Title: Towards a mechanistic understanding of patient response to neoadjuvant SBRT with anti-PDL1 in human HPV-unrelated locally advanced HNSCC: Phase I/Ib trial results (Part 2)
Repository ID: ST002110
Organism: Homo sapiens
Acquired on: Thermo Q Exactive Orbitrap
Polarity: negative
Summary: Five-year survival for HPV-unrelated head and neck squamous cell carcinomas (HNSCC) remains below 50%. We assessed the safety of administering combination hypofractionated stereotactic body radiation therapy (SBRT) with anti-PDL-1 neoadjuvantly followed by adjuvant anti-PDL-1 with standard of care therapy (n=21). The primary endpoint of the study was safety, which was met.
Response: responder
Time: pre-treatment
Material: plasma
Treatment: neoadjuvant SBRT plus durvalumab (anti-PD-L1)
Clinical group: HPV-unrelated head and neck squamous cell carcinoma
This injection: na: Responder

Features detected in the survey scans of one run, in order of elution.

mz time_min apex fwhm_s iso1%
374.906 0.76 3.0e4 2 -
410.988 0.76 2.6e4 2 -
520.909 0.76 2.6e4 2 -
336.930 0.76 2.1e4 4 -
281.992 0.76 1.8e4 6 -
248.997 0.76 2.1e5 3 -
398.988 0.76 1.7e5 3 -
382.956 0.76 1.6e5 3 -
450.943 0.76 1.5e5 3 -
263.012 0.76 1.3e5 3 -
518.931 0.76 1.2e5 2 -
452.960 0.76 1.2e5 3 -
466.975 0.76 1.1e5 3 -
438.944 0.76 1.1e5 3 -
238.931 0.76 1.1e5 4 -
532.946 0.76 1.0e5 3 -
348.976 0.76 9.3e4 4 -
213.085 0.76 9.2e4 7 -
464.959 0.76 9.1e4 3 -
572.903 0.76 9.0e4 2 -
586.918 0.76 8.7e4 2 -
600.934 0.76 8.3e4 3 -
170.943 0.76 7.9e4 3 -
396.972 0.76 7.7e4 3 -
306.919 0.76 7.5e4 3 -
142.974 0.76 7.1e4 6 -
668.921 0.76 6.9e4 2 -
654.905 0.76 6.8e4 2 -
640.890 0.76 6.8e4 3 -
128.958 0.76 6.4e4 4 -
546.962 0.76 6.2e4 3 -
722.893 0.76 5.3e4 2 -
284.990 0.76 4.9e4 6 -
708.876 0.76 4.7e4 2 -
254.926 0.76 4.6e4 5 -
602.913 0.76 4.6e4 3 -
346.937 0.76 4.1e4 4 -
490.936 0.76 4.0e4 3 -
626.911 0.76 3.8e4 2 -
307.958 0.76 3.6e4 17 -
790.880 0.76 3.5e4 2 -
150.066 0.76 3.5e4 4 -
268.942 0.76 3.4e4 7 -
241.091 0.76 3.0e4 7 -
572.938 0.76 3.0e4 2 -
240.928 0.76 3.0e4 4 -
322.931 0.76 3.0e4 4 -
506.932 0.76 2.8e4 3 -
322.914 0.76 2.7e4 4 -
366.993 0.76 2.7e4 5 -
482.911 0.76 2.5e4 2 -
159.065 0.76 2.1e4 5 -
264.934 0.76 2.0e4 2 -
374.943 0.76 1.8e4 2 -
436.928 0.77 1.4e5 3 -
504.915 0.77 1.2e5 3 -
490.899 0.77 7.7e4 3 -
173.103 0.77 7.2e4 12 -
478.975 0.77 5.3e4 3 -
558.887 0.77 4.7e4 2 -
424.928 0.77 4.4e4 3 -
360.928 0.77 4.1e4 2 -
612.895 0.77 4.1e4 2 -
292.940 0.77 3.4e4 3 -
328.984 0.77 3.4e4 3 -
332.958 0.77 3.1e4 3 -
558.923 0.77 3.1e4 2 -
626.874 0.77 2.3e4 2 -
694.898 0.77 2.2e4 2 -
504.951 0.77 2.2e4 2 -
386.931 0.77 1.8e4 2 -
286.099 0.78 1.8e4 2 -
368.940 0.78 2.1e5 3 -
422.912 0.78 1.1e5 3 -
356.940 0.78 1.0e5 3 -
246.981 0.78 8.0e4 6 -
339.067 0.78 6.7e4 3 -
278.924 0.78 4.6e4 3 -
544.908 0.78 4.6e4 3 -
530.891 0.78 4.1e4 2 -
361.049 0.78 3.6e4 2 -
596.864 0.78 3.1e4 2 -
610.879 0.78 2.9e4 2 -
81.033 0.78 2.8e4 2 -
209.079 0.78 2.7e4 2 -
410.950 0.78 2.2e4 2 -
185.081 0.78 2.0e4 5 -
280.921 0.78 1.9e4 8 -
326.930 0.79 2.0e5 3 -
167.032 0.79 1.4e5 3 -
394.917 0.79 1.1e5 2 -
115.919 0.79 1.1e5 8 -
314.969 0.79 9.6e4 4 -
408.933 0.79 9.0e4 3 -
128.979 0.79 8.7e4 4 -
276.908 0.79 8.4e4 3 -
476.920 0.79 7.4e4 3 -
460.889 0.79 6.5e4 2 -
462.905 0.79 6.5e4 2 -
235.020 0.79 5.7e4 2 -
225.074 0.79 5.0e4 3 -
528.876 0.79 4.8e4 2 -
344.896 0.79 4.6e4 3 -
142.995 0.79 4.5e4 5 -
293.062 0.79 4.2e4 2 -
542.892 0.79 4.1e4 2 -
316.901 0.79 4.1e4 3 -
354.961 0.79 3.3e4 4 -
290.924 0.79 3.3e4 4 -
500.881 0.79 3.3e4 2 -
422.949 0.79 3.1e4 4 -
342.963 0.79 3.0e4 5 -
261.051 0.79 3.0e4 2 -
514.898 0.79 2.6e4 3 -
724.714 0.79 2.5e4 4 -
358.911 0.79 2.5e4 3 -
342.904 0.79 2.5e4 2 -
412.883 0.79 2.3e4 3 -
278.906 0.79 2.0e4 3 -
384.889 0.79 1.9e4 2 -
316.928 0.79 1.5e4 2 -
145.086 0.79 1.5e4 2 -
324.914 0.80 1.6e5 3 -
340.946 0.80 1.3e5 5 -
392.902 0.80 9.0e4 3 -
364.906 0.80 7.1e4 3 -
234.923 0.80 5.9e4 4 -
432.894 0.80 5.3e4 3 -
406.917 0.80 4.6e4 3 -
162.967 0.80 4.4e4 2 -
474.904 0.80 3.7e4 3 -
274.916 0.80 3.1e4 3 -
498.865 0.80 3.0e4 2 -
566.853 0.80 2.3e4 2 -
247.056 0.80 2.1e4 3 -
470.871 0.80 2.0e4 2 -
536.843 0.80 2.0e4 2 -
248.940 0.80 2.0e4 4 -
331.039 0.80 1.7e4 3 -
160.934 0.80 4.0e4 3 -
340.888 0.80 2.3e4 3 -
382.873 0.80 2.1e4 2 -
272.958 0.81 1.6e5 4 -
92.927 0.81 8.4e4 5 -
248.913 0.81 8.3e4 4 -
164.956 0.81 8.0e4 11 -
144.974 0.81 7.6e4 3 -
338.930 0.81 6.4e4 3 -
142.948 0.81 4.5e4 4 -
94.924 0.81 4.5e4 4 -
430.878 0.81 4.4e4 3 -
446.911 0.81 4.4e4 3 -
378.922 0.81 3.7e4 3 -
132.922 0.81 3.3e4 12 -
124.982 0.81 2.8e4 5 -
612.796 0.81 2.8e4 3 -
444.894 0.81 2.3e4 2 -
99.924 0.81 2.1e4 15 -
332.935 0.81 1.8e4 4 -
356.979 0.81 1.8e4 5 -
120.947 0.81 1.6e4 2 -
398.905 0.81 1.5e4 3 -
144.922 0.81 1.3e4 3 -
93.990 0.81 1.3e4 3 -
183.015 0.81 8.8e3 4 -
296.919 0.82 1.8e5 4 -
208.920 0.82 1.3e5 4 -
230.947 0.82 1.2e5 4 -
150.961 0.82 1.1e5 4 -
362.891 0.82 8.2e4 3 -
166.956 0.82 7.9e4 6 -
164.977 0.82 6.0e4 6 -
118.950 0.82 5.6e4 4 -
71.012 0.82 4.6e4 14 -
206.928 0.82 4.6e4 4 -
222.936 0.82 4.5e4 5 -
176.975 0.82 4.4e4 4 -
402.883 0.82 4.3e4 3 -
314.885 0.82 3.6e4 4 -
210.917 0.82 3.5e4 4 -
272.901 0.82 3.5e4 4 -
204.913 0.82 3.4e4 5 -
115.000 0.82 3.3e4 5 -
186.938 0.82 3.0e4 5 -
468.855 0.82 2.8e4 3 -
76.957 0.82 2.8e4 6 -
198.892 0.82 2.7e4 5 -
158.943 0.82 2.7e4 6 -
129.018 0.82 2.5e4 12 -
250.910 0.82 2.4e4 5 -
552.876 0.82 2.3e4 3 -
226.931 0.82 2.2e4 4 -
88.976 0.82 2.1e4 3 -
347.886 0.82 2.0e4 2 -
482.870 0.82 1.9e4 3 -
312.893 0.82 1.9e4 4 -
546.824 0.82 1.8e4 2 -
318.897 0.82 1.7e4 5 -
368.893 0.82 1.5e4 3 -
508.848 0.82 1.5e4 2 -
96.987 0.82 1.5e4 6 -
140.932 0.82 1.3e4 4 -
138.909 0.82 1.3e4 9 -
392.938 0.82 1.2e4 2 -
146.045 0.82 1.1e4 13 -
180.925 0.83 1.9e5 5 -
334.896 0.83 1.7e5 3 -
294.903 0.83 1.7e5 3 -
268.924 0.83 1.6e5 3 -
270.942 0.83 1.2e5 4 -
274.977 0.83 1.2e5 5 -
400.868 0.83 1.2e5 3 -
286.890 0.83 9.1e4 3 -
246.898 0.83 8.5e4 4 -
310.935 0.83 8.1e4 4 -
220.918 0.83 6.9e4 4 -
182.922 0.83 6.2e4 5 -
244.905 0.83 6.0e4 4 -
352.862 0.83 5.8e4 3 -
168.972 0.83 5.3e4 5 -
270.960 0.83 4.9e4 7 -
182.988 0.83 4.8e4 5 -
244.963 0.83 4.7e4 4 -
376.907 0.83 4.7e4 3 -
178.933 0.83 4.4e4 4 -
380.940 0.83 4.3e4 3 -
230.986 0.83 3.9e4 4 -
262.929 0.83 3.8e4 4 -
506.832 0.83 3.3e4 3 -
222.915 0.83 3.3e4 5 -
288.887 0.83 3.2e4 3 -
202.952 0.83 3.1e4 3 -
286.974 0.83 3.1e4 4 -
392.855 0.83 2.9e4 3 -
416.899 0.83 2.8e4 3 -
248.978 0.83 2.7e4 7 -
350.870 0.83 2.7e4 3 -
314.927 0.83 2.6e4 14 -
224.915 0.83 2.6e4 5 -
238.884 0.83 2.4e4 4 -
206.897 0.83 2.4e4 7 -
252.925 0.83 2.3e4 7 -
352.945 0.83 2.3e4 4 -
200.954 0.83 2.3e4 6 -
328.901 0.83 2.2e4 4 -
176.983 0.83 2.1e4 8 -
458.826 0.83 2.0e4 3 -
416.842 0.83 1.9e4 2 -
264.908 0.83 1.9e4 3 -
167.043 0.83 1.7e4 5 -
196.899 0.83 1.7e4 4 -
220.944 0.83 1.6e4 4 -
240.881 0.83 1.6e4 6 -
354.859 0.83 1.5e4 3 -
290.902 0.83 1.5e4 5 -
436.844 0.83 1.4e4 2 -
286.916 0.83 1.4e4 4 -
262.872 0.83 1.3e4 4 -
235.987 0.83 1.3e4 3 -
302.864 0.83 1.3e4 3 -
330.880 0.83 1.2e4 3 -
250.957 0.83 1.1e4 4 -
122.966 0.83 1.4e5 5 -
74.960 0.83 8.1e4 6 -
292.944 0.83 4.8e4 13 -
134.972 0.83 4.0e4 10 -
272.921 0.83 3.4e4 4 -
310.877 0.83 3.4e4 4 -
138.998 0.83 3.2e4 5 -
248.895 0.83 2.6e4 4 -
194.905 0.83 2.4e4 5 -
154.927 0.83 2.2e4 5 -
178.902 0.83 2.2e4 5 -
156.964 0.83 2.2e4 6 -
184.949 0.83 2.1e4 5 -
244.874 0.83 1.9e4 4 -
140.977 0.83 1.9e4 4 -
394.851 0.83 1.8e4 3 -
200.889 0.83 1.8e4 5 -
328.879 0.83 1.7e4 4 -
156.954 0.83 1.5e4 5 -
242.979 0.83 1.5e4 6 -
264.926 0.83 1.5e4 4 -
310.978 0.83 1.2e4 4 -
224.930 0.83 1.2e4 4 -
118.050 0.83 1.1e4 4 -
315.924 0.85 1.1e4 11 -
184.967 0.86 3.0e4 6 -
262.907 0.86 2.4e4 4 -
148.042 0.86 2.3e4 2 -
196.935 0.86 1.8e4 5 -
136.890 0.87 1.7e5 5 -
135.893 0.87 5.8e4 5 -
188.905 0.87 2.9e4 12 -
226.830 0.87 2.9e4 5 -
156.942 0.87 2.5e4 6 -
132.899 0.87 2.5e4 6 -
137.891 0.87 2.0e4 5 -
104.034 0.87 1.8e4 11 -
156.920 0.87 1.7e4 9 -
266.941 0.87 1.3e4 7 -
202.048 0.87 7.9e4 2 -
135.030 0.87 6.8e4 2 -
90.970 0.87 6.1e4 10 -
248.054 0.87 5.7e4 2 -
162.967 0.87 4.0e4 7 -
242.041 0.87 1.9e4 2 -
243.062 0.87 1.5e4 4 -
184.937 0.87 1.2e4 7 -
186.953 0.87 1.1e4 5 -
198.074 0.88 9.2e4 3 -
170.079 0.88 3.7e4 3 -
238.067 0.88 2.0e4 2 -
212.090 0.88 1.6e4 3 -
165.031 0.88 1.4e4 2 -
242.943 0.88 9.4e3 4 -
150.888 0.88 9.2e3 2 -
74.992 0.89 8.3e3 3 -
714.685 0.90 2.2e4 4 -
762.689 0.90 1.8e4 4 -
827.773 0.90 1.1e4 5 -
96.976 0.90 7.8e3 6 -
756.674 0.90 7.6e3 2 -
656.726 0.91 7.7e4 5 13
159.893 0.91 6.3e4 48 -
718.727 0.91 5.9e4 5 15
692.703 0.91 5.6e4 6 -
674.737 0.91 5.6e4 6 -
472.886 0.91 4.3e4 6 -
255.087 0.91 3.5e4 3 -
848.752 0.91 1.9e4 5 -
192.926 0.91 1.7e4 17 -
694.700 0.91 1.6e4 7 -
690.702 0.91 1.3e4 7 -
112.013 0.91 9.1e3 3 -
108.936 0.91 8.8e3 5 -
140.034 0.91 8.8e3 3 -
712.717 0.91 8.2e3 4 -
165.055 0.91 7.4e3 2 -
702.732 0.92 1.5e5 8 17
694.766 0.92 1.2e5 10 -
697.748 0.92 8.4e4 8 -
462.842 0.92 5.6e4 10 -
826.771 0.92 4.8e4 7 -
187.006 0.92 4.6e4 4 -
716.747 0.92 3.7e4 5 -
740.708 0.92 3.3e4 4 -
164.894 0.92 3.3e4 48 -
161.893 0.92 3.1e4 57 -
158.892 0.92 3.0e4 48 -
724.713 0.92 2.1e4 4 -
752.681 0.92 1.9e4 8 -
76.968 0.92 1.6e4 14 -
754.703 0.92 1.6e4 8 -
142.050 0.92 1.5e4 14 -
780.727 0.92 1.4e4 5 -
770.718 0.92 1.3e4 9 -
210.887 0.92 1.2e4 7 -
764.732 0.93 2.0e4 5 -
100.022 0.93 9.2e3 7 -
670.721 0.94 2.0e5 11 -
253.809 0.94 1.6e5 54 -
672.719 0.94 7.0e4 8 15
160.892 0.94 6.3e4 49 -
732.721 0.94 3.4e4 8 -
202.949 0.94 2.7e4 10 -
695.768 0.94 2.2e4 10 -
69.016 0.94 1.8e4 52 -
248.934 0.94 1.7e4 14 -
169.061 0.94 1.6e4 6 -
724.775 0.94 1.6e4 2 -
184.863 0.94 1.5e4 9 -
200.836 0.94 1.5e4 8 -
138.018 0.94 1.4e4 6 -
121.050 0.94 1.3e4 7 -
292.773 0.94 1.3e4 9 -
114.029 0.94 1.2e4 45 -
95.979 0.94 1.2e4 5 -
149.034 0.94 1.1e4 6 -
170.056 0.94 1.1e4 6 -
96.044 0.94 1.0e4 2 -
199.097 0.94 1.0e4 4 -
155.107 0.94 1.0e4 6 -
570.848 0.94 8.9e3 4 -
210.925 0.94 8.0e3 4 -
91.029 0.94 1.7e5 8 -
166.896 0.94 4.0e4 10 -
105.018 0.94 1.6e4 17 -
82.016 0.94 1.2e4 9 -
130.013 0.94 7.1e3 3 -
126.019 0.95 1.7e4 7 -
98.954 0.95 1.3e4 9 -
88.011 0.95 1.0e4 7 -
85.003 0.95 1.6e5 11 -
261.941 0.95 2.7e4 13 -
126.945 0.95 2.4e4 5 -
203.947 0.95 1.6e4 13 -
734.695 0.95 1.4e4 5 -
698.748 0.95 1.4e4 10 -
141.054 0.95 1.0e4 4 -
